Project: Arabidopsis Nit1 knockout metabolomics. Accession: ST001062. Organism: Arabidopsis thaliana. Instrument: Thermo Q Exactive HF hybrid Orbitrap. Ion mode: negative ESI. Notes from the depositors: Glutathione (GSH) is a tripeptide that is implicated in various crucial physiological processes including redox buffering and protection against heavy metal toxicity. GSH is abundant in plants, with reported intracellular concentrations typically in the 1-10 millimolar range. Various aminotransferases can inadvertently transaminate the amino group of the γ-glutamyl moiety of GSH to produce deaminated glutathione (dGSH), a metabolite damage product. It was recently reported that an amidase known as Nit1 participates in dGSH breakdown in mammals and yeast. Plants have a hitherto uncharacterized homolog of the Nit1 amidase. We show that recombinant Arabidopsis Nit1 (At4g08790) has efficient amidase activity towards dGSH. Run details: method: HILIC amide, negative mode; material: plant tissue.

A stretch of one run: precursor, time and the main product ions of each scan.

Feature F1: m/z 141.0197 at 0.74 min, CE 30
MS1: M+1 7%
* 65.0132;14
* 114.0087;100
* 141.0196;84

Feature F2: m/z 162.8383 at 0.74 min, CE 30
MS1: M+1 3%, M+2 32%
* 61.9870;42
* 162.8383;100

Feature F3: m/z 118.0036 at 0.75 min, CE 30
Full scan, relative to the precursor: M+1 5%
* 65.9972;11
* 100.9253;5
* 118.0037;100

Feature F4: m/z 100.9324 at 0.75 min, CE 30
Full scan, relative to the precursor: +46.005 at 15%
* 59.0125;1
* 75.1086;1
* 100.9324;100

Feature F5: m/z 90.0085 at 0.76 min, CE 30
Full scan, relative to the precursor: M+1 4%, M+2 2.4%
* 90.0085;100

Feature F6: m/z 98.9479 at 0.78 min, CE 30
* 82.9529;5
* 98.9478;100

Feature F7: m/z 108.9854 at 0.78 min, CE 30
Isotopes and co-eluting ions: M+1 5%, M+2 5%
* 81.9744;100
* 108.9854;14

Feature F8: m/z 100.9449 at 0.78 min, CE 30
* 84.9500;5
* 100.9449;100

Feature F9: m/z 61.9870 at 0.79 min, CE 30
* 61.9870;100

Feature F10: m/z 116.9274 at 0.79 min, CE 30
* 90.0086;35
* 99.9246;21
* 116.9274;100

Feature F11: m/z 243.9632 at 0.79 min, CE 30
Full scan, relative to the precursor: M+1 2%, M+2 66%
* 98.9479;100

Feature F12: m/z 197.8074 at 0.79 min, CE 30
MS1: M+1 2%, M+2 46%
* 160.8413;34
* 162.8383;89
* 197.8074;100

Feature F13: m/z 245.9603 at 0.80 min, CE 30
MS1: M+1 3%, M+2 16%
* 98.9479;100
* 100.9450;98
* 217.1791;4

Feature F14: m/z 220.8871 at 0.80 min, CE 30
* 98.9479;100
* 220.8869;5

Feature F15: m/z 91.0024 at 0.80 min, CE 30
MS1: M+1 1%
* 52.7110;93
* 70.5609;94
* 80.6073;96
* 85.8414;93
* 88.3073;100

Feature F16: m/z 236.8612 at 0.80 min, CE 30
* 98.9479;100

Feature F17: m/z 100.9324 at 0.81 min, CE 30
* 84.9500;100

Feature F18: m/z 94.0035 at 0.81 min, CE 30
* 66.7571;82
* 94.0031;100

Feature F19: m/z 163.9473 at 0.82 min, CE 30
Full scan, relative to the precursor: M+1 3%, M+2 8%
* 83.9901;100
* 163.9474;8

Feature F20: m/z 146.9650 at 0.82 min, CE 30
* 58.9577;5
* 61.9871;100
* 87.9240;5
* 94.0358;4
* 102.9477;23

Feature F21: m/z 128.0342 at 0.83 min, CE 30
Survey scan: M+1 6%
* 128.0343;100

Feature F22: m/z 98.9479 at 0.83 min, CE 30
* 82.9529;5
* 98.9479;100

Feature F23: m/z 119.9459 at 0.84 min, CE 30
* 61.2991;3
* 61.9870;100
* 100.2858;3

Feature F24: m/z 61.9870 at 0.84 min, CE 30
* 61.9870;100

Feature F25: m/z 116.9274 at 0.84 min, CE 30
* 73.0283;1
* 99.9246;17
* 116.9274;100

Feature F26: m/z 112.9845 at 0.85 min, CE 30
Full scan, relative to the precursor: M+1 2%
* 50.8301;78
* 58.9974;66
* 66.3687;76
* 77.2076;100
* 83.5189;85
* 85.8539;71
* 100.0253;71

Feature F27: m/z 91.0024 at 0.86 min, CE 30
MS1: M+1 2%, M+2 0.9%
* 58.9386;25
* 74.9894;100
* 76.2347;27

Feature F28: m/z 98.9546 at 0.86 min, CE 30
* 78.9648;2
* 79.9385;2
* 82.9534;3
* 98.9548;100

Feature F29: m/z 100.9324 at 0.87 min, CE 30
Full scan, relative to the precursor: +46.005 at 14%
* 59.0126;1
* 73.0283;1
* 100.9324;100

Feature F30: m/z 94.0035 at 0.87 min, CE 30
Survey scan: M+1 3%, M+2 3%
* 64.0054;20
* 66.0167;14
* 94.0037;100

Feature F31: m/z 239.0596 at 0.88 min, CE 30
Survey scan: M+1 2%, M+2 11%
* 91.0209;5
* 223.0282;100

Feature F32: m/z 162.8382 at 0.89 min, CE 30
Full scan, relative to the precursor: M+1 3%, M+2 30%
* 61.9871;38
* 162.8383;100

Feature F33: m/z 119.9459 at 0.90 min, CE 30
* 53.5562;3
* 59.3684;3
* 61.9871;100
* 68.9840;3

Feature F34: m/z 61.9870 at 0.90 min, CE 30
* 61.9870;100

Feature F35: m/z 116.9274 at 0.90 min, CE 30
* 73.0281;2
* 99.9246;18
* 116.9274;100

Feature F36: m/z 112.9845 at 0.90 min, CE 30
* 54.0728;85
* 68.9944;100
* 77.4328;74
* 90.6639;79

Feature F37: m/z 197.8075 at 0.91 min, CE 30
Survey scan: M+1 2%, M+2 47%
* 160.8414;34
* 162.8383;92
* 197.8075;100

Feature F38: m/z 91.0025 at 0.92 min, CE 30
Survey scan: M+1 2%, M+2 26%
* 63.5624;56
* 65.6741;45
* 65.7689;58
* 72.5985;57
* 73.6381;64
* 74.9894;100
* 78.4936;54

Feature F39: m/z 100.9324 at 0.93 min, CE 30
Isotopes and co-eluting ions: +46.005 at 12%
* 59.0126;1
* 73.0280;2
* 100.9324;100

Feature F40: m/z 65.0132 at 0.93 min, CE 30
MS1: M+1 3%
* 64.0054;3
* 65.0132;100

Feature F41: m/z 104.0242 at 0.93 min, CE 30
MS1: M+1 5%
* 68.0884;20
* 74.0234;39
* 99.9244;100
* 104.0243;26

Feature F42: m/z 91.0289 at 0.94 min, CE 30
* 50.0023;49
* 64.0179;10
* 91.0289;100

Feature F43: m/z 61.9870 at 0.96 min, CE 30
* 61.9870;100

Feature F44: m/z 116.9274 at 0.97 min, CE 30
* 73.0283;1
* 89.9818;1
* 99.9246;17
* 116.9274;100

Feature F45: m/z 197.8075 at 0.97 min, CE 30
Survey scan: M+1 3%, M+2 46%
* 160.8413;35
* 162.8383;89
* 197.8075;100

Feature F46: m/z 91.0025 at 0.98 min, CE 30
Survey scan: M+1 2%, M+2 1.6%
* 50.0023;100
* 64.0180;38
* 74.0241;7

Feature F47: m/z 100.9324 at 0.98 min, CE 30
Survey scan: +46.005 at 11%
* 56.0166;1
* 73.0283;2
* 100.9324;100

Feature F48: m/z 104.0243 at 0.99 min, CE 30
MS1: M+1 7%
* 72.0079;19
* 74.0234;96
* 77.0131;19
* 99.9246;100

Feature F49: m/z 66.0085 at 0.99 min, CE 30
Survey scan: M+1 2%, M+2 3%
* 66.0085;100

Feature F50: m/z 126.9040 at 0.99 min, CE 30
* 126.8812;2
* 126.9040;100
* 126.9325;1

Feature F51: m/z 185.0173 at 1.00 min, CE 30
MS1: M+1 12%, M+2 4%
* 66.0083;2
* 69.9766;1
* 136.9526;1
* 185.0172;100
